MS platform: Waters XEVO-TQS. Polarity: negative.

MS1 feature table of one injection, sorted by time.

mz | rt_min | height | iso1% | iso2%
174.069 | 9.55 | 1.6e6 | - | -
173.749 | 9.55 | 1.6e6 | - | -
167.090 | 9.55 | 1.6e6 | - | -
177.142 | 9.55 | 1.6e6 | - | -
283.094 | 9.55 | 1.6e6 | - | -
156.783 | 9.55 | 1.5e6 | - | -
245.003 | 9.55 | 1.5e6 | - | -
282.966 | 9.55 | 1.3e6 | - | -
121.634 | 9.55 | 1.2e6 | - | -
195.260 | 9.55 | 1.2e6 | - | -
95.769 | 9.55 | 1.1e6 | - | -
140.969 | 9.55 | 1.1e6 | - | -
186.937 | 9.55 | 8.8e5 | - | -
76.689 | 9.55 | 8.2e5 | - | -
157.039 | 9.59 | 1.9e6 | - | -
217.091 | 9.59 | 1.9e6 | - | -
216.578 | 9.59 | 1.6e6 | - | -
122.979 | 9.59 | 1.6e6 | - | -
178.806 | 9.59 | 1.0e6 | - | -
169.011 | 9.59 | 8.8e5 | - | -
310.557 | 9.59 | 8.3e5 | - | -
65.741 | 9.64 | 2.8e6 | - | -
173.877 | 9.64 | 1.7e6 | - | -
173.941 | 9.64 | 1.6e6 | - | -
158.896 | 9.64 | 1.5e6 | - | -
150.189 | 9.64 | 1.0e6 | - | -
233.544 | 9.64 | 7.5e5 | - | -
133.094 | 9.68 | 3.7e6 | - | -
232.839 | 9.68 | 3.6e6 | - | -
133.030 | 9.68 | 3.5e6 | - | -
233.031 | 9.68 | 3.4e6 | - | -
232.775 | 9.68 | 3.0e6 | - | -
196.668 | 9.68 | 2.8e6 | - | -
133.158 | 9.68 | 2.8e6 | - | -
233.096 | 9.68 | 2.6e6 | - | -
65.805 | 9.68 | 2.2e6 | - | -
122.787 | 9.68 | 1.6e6 | - | -
294.745 | 9.68 | 1.0e6 | - | -
118.625 | 9.68 | 9.7e5 | - | -
66.061 | 9.72 | 5.0e6 | - | -
66.125 | 9.72 | 4.8e6 | - | -
65.997 | 9.72 | 3.9e6 | - | -
65.869 | 9.72 | 3.3e6 | - | -
197.244 | 9.72 | 2.1e6 | - | -
174.453 | 9.72 | 2.0e6 | - | -
156.911 | 9.72 | 1.8e6 | - | -
119.265 | 9.72 | 1.7e6 | - | -
283.030 | 9.72 | 1.4e6 | - | -
197.372 | 9.72 | 1.4e6 | - | -
95.384 | 9.72 | 1.3e6 | - | -
96.793 | 9.72 | 1.2e6 | - | -
166.770 | 9.72 | 1.1e6 | - | -
117.921 | 9.72 | 1.0e6 | - | -
336.804 | 9.72 | 1.0e6 | - | -
77.009 | 9.72 | 1.0e6 | - | -
117.153 | 9.77 | 4.5e6 | - | -
96.857 | 9.77 | 2.3e6 | - | -
283.414 | 9.77 | 1.7e6 | - | -
132.646 | 9.77 | 1.7e6 | - | -
292.377 | 9.77 | 1.6e6 | - | -
255.374 | 9.77 | 1.6e6 | - | -
95.961 | 9.77 | 1.0e6 | - | -
163.889 | 9.77 | 9.6e5 | - | -
95.641 | 9.77 | 9.4e5 | - | -
149.676 | 9.77 | 8.2e5 | - | -
78.674 | 9.77 | 7.3e5 | - | -
175.093 | 9.81 | 3.9e6 | - | -
174.709 | 9.81 | 2.9e6 | - | -
119.201 | 9.81 | 2.0e6 | - | -
58.506 | 9.81 | 1.9e6 | - | -
159.024 | 9.81 | 1.5e6 | - | -
156.975 | 9.81 | 1.5e6 | - | -
143.978 | 9.81 | 1.4e6 | - | -
148.908 | 9.81 | 1.2e6 | - | -
135.143 | 9.81 | 1.2e6 | - | -
97.881 | 9.81 | 1.2e6 | - | -
155.310 | 9.86 | 1.8e6 | - | -
190.906 | 9.86 | 1.4e6 | - | -
137.000 | 9.86 | 1.3e6 | - | -
65.165 | 9.86 | 1.2e6 | - | -
62.091 | 9.86 | 1.1e6 | - | -
256.975 | 9.86 | 1.0e6 | - | -
283.478 | 9.86 | 9.8e5 | - | -
116.833 | 9.90 | 4.1e6 | - | -
133.223 | 9.90 | 3.0e6 | - | -
254.990 | 9.90 | 1.9e6 | - | -
133.927 | 9.90 | 1.2e6 | - | -
95.769 | 9.90 | 1.2e6 | - | -
122.723 | 9.90 | 1.1e6 | - | -
97.241 | 9.90 | 1.1e6 | - | -
156.719 | 9.90 | 1.0e6 | - | -
123.043 | 9.90 | 8.6e5 | - | -
89.942 | 9.90 | 7.2e5 | - | -
292.505 | 9.94 | 2.9e6 | - | -
292.633 | 9.94 | 2.2e6 | - | -
136.040 | 9.94 | 1.6e6 | - | -
155.887 | 9.94 | 1.3e6 | - | -
158.832 | 9.94 | 1.1e6 | - | -
178.998 | 9.94 | 1.0e6 | - | -
295.001 | 9.94 | 9.6e5 | - | -
